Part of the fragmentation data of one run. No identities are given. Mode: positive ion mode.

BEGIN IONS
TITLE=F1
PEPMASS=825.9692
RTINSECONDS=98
491.9360 100
434.9481 96
485.3561 94
819.7880 93
708.1166 92
381.8677 91
692.6468 91
711.8542 89
823.0381 80
561.0397 79
326.9674 76
369.9215 76
380.0280 73
821.9917 70
822.9968 70
526.0090 67
747.0113 67
679.8799 66
692.8647 63
414.8369 60
513.9212 58
572.8596 58
714.7850 58
693.9344 57
819.7149 57
648.6995 56
626.3311 54
728.1318 52
624.1346 51
706.7740 49
824.0007 49
369.0498 48
822.9083 39
END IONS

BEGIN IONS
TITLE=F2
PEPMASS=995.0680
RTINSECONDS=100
922.0094 100
923.0284 25
785.4568 11
197.1174 10
595.0438 10
624.4455 10
501.4716 9
700.4660 8
898.0023 8
691.4895 8
686.5997 8
696.0050 8
775.2574 8
799.0188 8
712.3269 7
622.8961 7
289.0884 6
701.7936 6
602.8328 6
895.0596 6
688.8575 5
179.0855 5
790.0912 5
804.7094 5
882.7709 5
780.8361 5
923.9888 5
924.0472 5
817.8625 4
924.1871 4
739.8672 4
632.0216 4
898.1044 4
963.2370 3
END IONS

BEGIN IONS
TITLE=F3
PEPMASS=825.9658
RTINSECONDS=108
825.9648 100
352.9692 16
399.4929 15
513.9193 14
250.1171 13
436.9550 12
690.7609 12
528.7816 12
790.9833 11
409.8489 10
641.8757 10
480.9049 10
666.1579 10
453.1132 9
588.9695 9
616.8951 8
786.0153 8
622.8036 7
725.9539 7
END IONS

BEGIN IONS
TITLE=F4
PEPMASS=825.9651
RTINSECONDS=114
825.9668 100
695.9641 20
377.8089 19
573.5570 16
791.7731 14
518.9908 14
668.9145 14
506.8885 13
555.1382 12
587.8701 12
589.0425 12
717.1649 12
454.7957 10
565.8907 10
693.9437 10
548.2553 9
283.0818 8
563.2232 8
630.7809 8
610.0471 8
822.0200 8
441.8577 7
528.8776 7
538.7698 6
709.9194 5
END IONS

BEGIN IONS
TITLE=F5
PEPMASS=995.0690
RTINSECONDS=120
922.0151 100
922.9982 22
783.8775 15
811.8006 12
923.0914 12
923.9888 11
642.1992 9
433.2126 9
916.5776 8
496.0231 8
810.7795 8
891.8199 6
716.9663 6
682.9061 6
649.0155 6
538.9471 6
742.8474 6
924.0483 6
590.5157 5
902.0378 5
883.9919 5
551.3644 4
786.9483 4
645.5925 4
835.0677 4
662.0143 4
735.9675 3
926.1483 3
END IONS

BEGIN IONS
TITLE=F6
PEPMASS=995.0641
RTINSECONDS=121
922.0020 100
923.0193 19
880.1327 12
437.0237 11
337.1219 10
524.8979 9
377.1138 9
730.8032 8
924.0128 8
279.1262 8
925.0247 8
826.4016 7
287.0472 7
738.9913 6
323.1978 6
544.0729 6
678.8115 6
717.8426 6
868.0118 6
611.9128 6
922.0791 6
667.8796 5
476.3662 5
756.7850 5
618.8654 5
813.0389 4
628.6460 4
733.9958 4
922.1993 4
780.6703 4
606.1562 4
747.7646 4
930.1863 4
627.7222 3
END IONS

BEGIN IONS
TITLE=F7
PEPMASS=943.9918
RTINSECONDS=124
943.9848 100
555.1995 10
611.9604 10
590.8885 8
790.0418 8
736.9896 8
645.9265 7
534.8520 7
616.8605 7
422.0125 7
451.9889 7
705.9903 7
223.1110 7
653.0665 7
925.8638 6
225.7994 6
767.8007 6
866.0040 6
607.4724 6
503.8252 6
649.8586 5
670.0454 5
507.9334 5
847.2394 5
524.9842 4
667.9678 4
834.6942 4
659.9618 3
603.7607 3
END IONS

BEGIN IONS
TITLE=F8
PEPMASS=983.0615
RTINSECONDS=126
922.0137 100
923.0113 17
924.0101 11
499.2069 3
669.4637 3
703.8040 3
921.9346 3
196.1015 3
712.3981 3
655.5875 3
943.9877 3
510.0871 3
549.8428 3
632.8283 3
779.1653 3
345.9612 3
624.6957 3
321.1435 3
789.9858 3
389.1760 2
883.0609 2
708.9554 2
740.7903 2
275.1790 2
436.9785 2
239.0951 2
773.8972 2
647.0196 2
638.7693 2
720.4868 2
END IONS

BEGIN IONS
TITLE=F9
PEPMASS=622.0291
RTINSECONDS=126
622.0311 100
540.0103 20
390.1072 9
534.8850 9
476.0645 9
378.1269 8
314.9993 6
386.9933 6
351.9568 6
457.4687 6
317.0694 6
535.1540 6
394.8658 6
442.9182 5
305.2171 5
477.9874 5
319.9275 5
448.1354 5
392.0399 5
597.5889 5
418.9689 4
458.8744 4
271.9891 4
544.0024 4
337.2018 4
363.2177 4
549.2332 4
329.9589 3
529.0306 3
469.0658 3
END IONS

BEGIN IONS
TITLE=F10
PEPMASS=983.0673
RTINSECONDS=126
922.0097 100
923.0046 18
924.0267 11
688.4158 6
287.1315 5
636.8948 5
318.1458 4
548.8493 4
442.4897 4
732.5333 4
313.2031 4
644.8691 4
734.8184 4
275.1375 3
414.7325 3
809.7471 3
640.8021 3
630.0574 3
325.1123 3
673.8719 3
355.1281 3
552.2731 3
974.6175 3
773.9018 3
825.8372 3
728.8951 3
796.0246 2
825.9432 2
END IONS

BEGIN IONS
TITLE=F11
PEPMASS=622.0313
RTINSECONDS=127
622.0240 100
540.0171 14
558.0178 14
353.0242 7
380.9890 7
444.6915 7
334.0526 6
433.9661 6
525.0496 6
393.8554 6
330.0188 6
562.9198 6
290.9329 6
548.1652 5
440.9187 5
477.9866 5
294.9397 5
352.9742 5
494.9489 5
619.9701 5
553.0856 4
508.9630 4
509.1028 4
610.0989 4
415.9727 4
356.8928 4
527.0201 4
311.0476 4
457.9342 3
603.2068 3
620.2371 3
458.0582 3
337.0998 2
END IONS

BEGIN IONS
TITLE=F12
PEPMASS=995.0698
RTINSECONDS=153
922.0127 100
923.0110 16
279.1195 12
546.7963 11
379.1194 10
924.0009 10
651.9456 10
539.1495 10
761.1278 9
458.0959 9
613.3866 9
820.9155 9
546.9759 8
807.0910 8
552.9774 8
750.0837 8
782.4725 7
949.2228 7
596.9099 7
475.0329 6
323.0493 6
305.2120 6
685.0803 6
632.7759 5
467.1922 5
619.0493 5
790.0011 5
829.1180 5
557.9426 5
947.4035 5
925.0239 4
624.2336 4
922.9686 4
944.0327 4
501.9799 4
486.9637 4
END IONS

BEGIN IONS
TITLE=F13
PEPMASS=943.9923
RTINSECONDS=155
943.9902 100
449.5390 15
376.9083 14
799.0241 13
751.9493 12
645.9451 12
560.0377 11
468.2138 11
402.1008 10
508.8013 10
908.9565 10
658.9952 9
940.9666 9
309.1534 9
677.1042 9
301.0658 8
497.0645 8
509.0384 8
729.2006 8
586.5408 8
560.9985 8
832.1165 8
790.9489 7
810.1467 7
668.1611 6
680.0294 5
701.0278 5
712.9135 5
389.0145 4
638.7427 4
835.0576 4
338.9999 4
END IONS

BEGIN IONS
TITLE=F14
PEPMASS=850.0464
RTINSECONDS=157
808.0003 100
809.0049 32
810.0157 10
304.0777 8
555.9940 8
815.2486 7
466.7977 7
514.4918 7
355.0971 7
645.9797 7
667.1362 7
399.9559 6
635.9863 6
680.1370 6
175.0382 6
464.9450 6
468.9238 6
533.2313 5
541.2227 5
569.0949 5
280.0811 5
670.1083 5
465.9582 5
488.8973 5
700.2935 5
798.0208 5
391.1295 4
278.1480 4
536.9714 4
752.2307 4
660.8516 4
523.9576 4
546.0259 4
556.1544 4
529.1188 4
790.8157 3
END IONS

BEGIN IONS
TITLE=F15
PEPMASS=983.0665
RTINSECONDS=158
922.0105 100
301.0737 23
923.0143 22
459.2101 14
373.0735 9
828.8763 8
667.0053 8
822.0407 7
945.6799 6
323.0625 6
700.5774 6
708.9418 6
206.0398 6
287.1209 6
279.0873 5
700.9229 5
715.0204 5
692.7813 5
566.1710 5
749.2234 5
827.8325 5
922.0958 5
397.9784 5
533.1329 5
365.1517 4
748.9432 4
411.9825 4
788.0259 4
796.5530 4
956.1548 4
783.1713 4
595.0688 4
706.0715 4
873.9182 4
665.9449 4
942.0544 3
END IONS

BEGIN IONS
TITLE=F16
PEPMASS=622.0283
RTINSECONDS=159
622.0315 100
540.0123 19
339.0423 10
266.9929 9
341.1587 9
224.9815 8
351.1829 8
301.0801 7
576.0328 6
342.8011 6
525.2786 6
415.9627 6
393.9729 6
596.8701 6
382.0649 6
452.0432 6
323.0476 6
466.8764 6
607.2350 6
418.0830 5
542.8666 5
345.0970 5
305.1352 5
367.9511 5
449.2708 5
512.9782 5
325.1586 5
337.9736 5
426.1308 5
462.0544 5
345.2078 5
371.9807 5
520.0562 4
482.8255 4
539.0572 4
604.1464 4
END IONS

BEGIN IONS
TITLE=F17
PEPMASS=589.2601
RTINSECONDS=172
307.1145 100
307.1542 21
284.0250 18
332.2934 17
449.0953 15
309.1712 15
311.1429 15
417.0535 15
329.0974 15
308.1253 13
291.1153 13
229.1224 13
277.1696 13
367.1718 12
331.0257 12
357.1195 11
307.2004 11
478.0537 11
317.1560 11
287.1230 10
365.2730 10
361.0771 10
380.9181 10
431.1245 10
589.2659 10
307.0667 10
358.0117 10
363.1414 10
486.9663 10
354.9011 9
270.0899 9
307.2256 9
419.4714 9
402.0499 8
484.1853 8
311.1833 8
END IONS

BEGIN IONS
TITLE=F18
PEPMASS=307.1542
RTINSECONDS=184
254.0437 100
272.0504 20
193.1008 16
273.0523 10
229.1223 10
183.1186 9
307.1501 8
230.0434 7
225.0235 6
241.1757 6
171.0656 6
199.0729 6
256.8933 6
255.0529 6
216.9802 5
305.2006 5
290.0661 5
264.0511 3
END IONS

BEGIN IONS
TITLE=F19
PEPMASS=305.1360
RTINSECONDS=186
254.0441 100
272.0571 62
202.0657 11
198.0571 9
205.2031 8
263.1261 8
220.0647 7
285.1197 7
214.0574 6
201.1284 6
189.0325 6
187.1108 6
241.9568 6
180.0114 6
226.0419 5
244.1306 5
228.0597 5
249.1839 4
285.1684 4
219.1084 4
199.0584 4
272.9859 2
END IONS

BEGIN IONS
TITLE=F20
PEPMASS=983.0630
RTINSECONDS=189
922.0057 100
923.0023 16
668.4528 11
352.9877 8
483.5721 8
441.2323 8
300.0654 7
631.6842 7
345.1256 7
576.1428 7
346.0250 6
850.0659 6
924.0023 6
964.2629 6
594.8513 6
728.4839 6
667.1755 6
430.0965 6
627.4360 6
836.0219 6
860.2473 6
700.2419 6
703.2354 6
432.0759 5
931.0231 5
669.8494 5
922.1152 5
703.3061 5
530.9993 5
953.9118 5
693.1016 5
664.9954 5
808.9567 5
763.6671 5
831.8669 5
846.1519 5
END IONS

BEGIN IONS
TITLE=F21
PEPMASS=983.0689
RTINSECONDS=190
922.0120 100
923.0224 17
712.6415 10
365.1897 10
734.1866 8
613.6189 8
922.1246 7
924.0149 7
291.1589 7
808.0530 6
276.1181 6
579.0093 6
668.5805 6
406.2138 6
735.0538 6
738.1480 6
634.4052 6
565.9971 6
395.1222 5
565.5234 5
644.9112 5
690.6505 5
744.2021 5
773.5624 5
923.0803 5
852.9951 5
425.0862 5
638.9310 5
533.1155 5
369.1957 5
885.0935 5
239.0872 5
654.8792 5
345.1288 5
631.5016 5
927.1368 5
END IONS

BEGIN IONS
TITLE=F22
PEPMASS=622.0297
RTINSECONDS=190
622.0314 100
540.0211 18
384.0326 11
558.0397 11
413.9878 10
269.9979 9
295.1449 9
488.9863 9
248.9734 9
214.0844 9
272.8704 9
341.2033 9
336.1432 8
343.1938 8
357.2220 8
305.1415 8
172.0892 8
187.1372 8
330.2054 8
317.0387 8
353.1728 7
339.1104 7
515.2303 7
309.0492 7
540.9947 7
339.1946 7
382.0303 7
338.1281 7
283.1531 7
294.1407 7
520.6740 7
353.1955 7
353.9101 7
583.2656 7
241.0089 7
373.9680 7
END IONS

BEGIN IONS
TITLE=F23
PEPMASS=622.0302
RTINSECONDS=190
622.0267 100
265.1001 13
323.1584 13
365.0136 13
475.1820 12
323.0489 12
281.1107 11
375.0995 10
539.9911 10
267.1285 10
251.0626 10
337.1613 10
354.1909 9
555.1120 9
310.1171 9
306.1457 9
299.0718 8
356.0186 8
337.0967 8
545.0249 8
243.0695 8
308.1148 8
546.1740 8
312.1584 7
353.1934 7
461.1833 7
479.8363 7
319.1703 7
253.1302 6
278.1578 6
297.1744 6
302.1000 6
321.1181 6
353.1363 6
311.1089 6
425.0870 6
END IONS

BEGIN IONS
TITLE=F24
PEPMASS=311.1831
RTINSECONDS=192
311.1826 100
175.1442 12
213.0459 12
252.9716 12
295.2097 11
168.0924 11
235.1678 10
255.0451 10
247.0994 10
226.0281 9
190.0930 9
255.0899 8
291.9842 8
254.8748 4
276.1378 4
END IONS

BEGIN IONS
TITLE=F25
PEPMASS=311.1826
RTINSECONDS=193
311.1854 100
280.1835 13
235.1699 12
231.1383 11
181.0524 10
249.1616 10
209.0484 10
275.1471 9
209.0827 9
229.2323 8
239.0602 8
227.0707 7
185.1357 6
254.0301 6
228.2357 5
293.0579 5
222.0516 5
309.1678 5
END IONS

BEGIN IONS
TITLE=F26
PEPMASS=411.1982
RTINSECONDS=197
411.1991 100
259.1142 23
393.1947 20
218.0913 20
200.0274 19
215.1387 18
197.0342 17
317.1985 17
330.9417 17
352.1986 17
181.0834 17
252.0429 16
309.1864 16
289.0632 15
273.0635 14
246.1220 14
292.9560 14
217.0942 13
225.0198 13
304.0244 13
377.1054 13
265.0129 12
225.0911 12
395.2587 12
307.0834 11
378.1545 10
197.1286 10
257.1117 10
293.1139 9
333.7829 9
351.1770 9
353.1596 9
398.0288 9
313.1653 8
333.2600 6
316.7946 5
END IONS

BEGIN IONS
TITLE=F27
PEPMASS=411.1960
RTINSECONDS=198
351.1762 100
411.1940 64
263.0996 30
265.0273 26
229.0713 21
273.0903 21
393.1919 20
333.1530 19
283.1753 19
316.0532 19
250.0017 18
270.1877 18
346.9853 17
215.1387 17
211.1070 16
367.1750 16
295.0477 15
355.2213 15
261.0735 15
371.7985 13
319.0957 12
316.1893 12
394.1897 12
333.2011 12
266.1683 12
225.0546 11
349.0977 11
361.9684 11
203.0536 10
297.0613 10
END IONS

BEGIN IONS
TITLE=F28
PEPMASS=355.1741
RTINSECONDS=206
355.1748 100
220.0882 21
192.1450 15
234.0527 14
175.1092 11
199.9646 11
187.0801 10
192.1008 10
259.1367 9
222.1087 9
279.0488 9
295.1928 8
244.1738 8
261.1082 7
249.2901 4
END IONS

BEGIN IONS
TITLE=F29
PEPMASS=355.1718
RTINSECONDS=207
355.1724 100
340.1537 11
195.0771 11
249.1144 10
202.1059 9
287.9380 9
201.1335 8
219.0322 8
292.1473 8
353.1533 7
295.1956 7
203.0474 7
300.9189 7
294.9028 7
337.2129 5
263.1146 5
231.0241 4
END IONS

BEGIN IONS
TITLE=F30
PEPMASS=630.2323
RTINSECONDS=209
177.0321 100
199.0708 58
229.1219 52
306.0746 46
274.1026 35
288.0653 29
256.0955 16
347.1482 15
307.1144 15
289.0503 13
249.0553 12
277.0962 12
181.0620 11
307.1490 11
203.1423 11
496.6011 11
295.1002 10
177.0752 10
379.1737 10
211.0730 10
279.0998 9
371.0290 9
499.1357 8
230.1381 8
461.1547 8
183.1137 8
554.4030 8
363.1414 8
218.1393 8
352.0013 8
233.0543 7
245.1197 7
256.9593 7
349.1552 7
248.9348 7
309.1637 7
END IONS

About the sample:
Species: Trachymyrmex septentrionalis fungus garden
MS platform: maXis
Study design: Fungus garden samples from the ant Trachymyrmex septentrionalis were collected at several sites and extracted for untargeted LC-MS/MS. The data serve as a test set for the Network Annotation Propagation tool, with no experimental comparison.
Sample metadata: material: fungus garden; extract: dichloromethane/methanol; method: C18 reversed phase, ESI, maXis Q-TOF
Study: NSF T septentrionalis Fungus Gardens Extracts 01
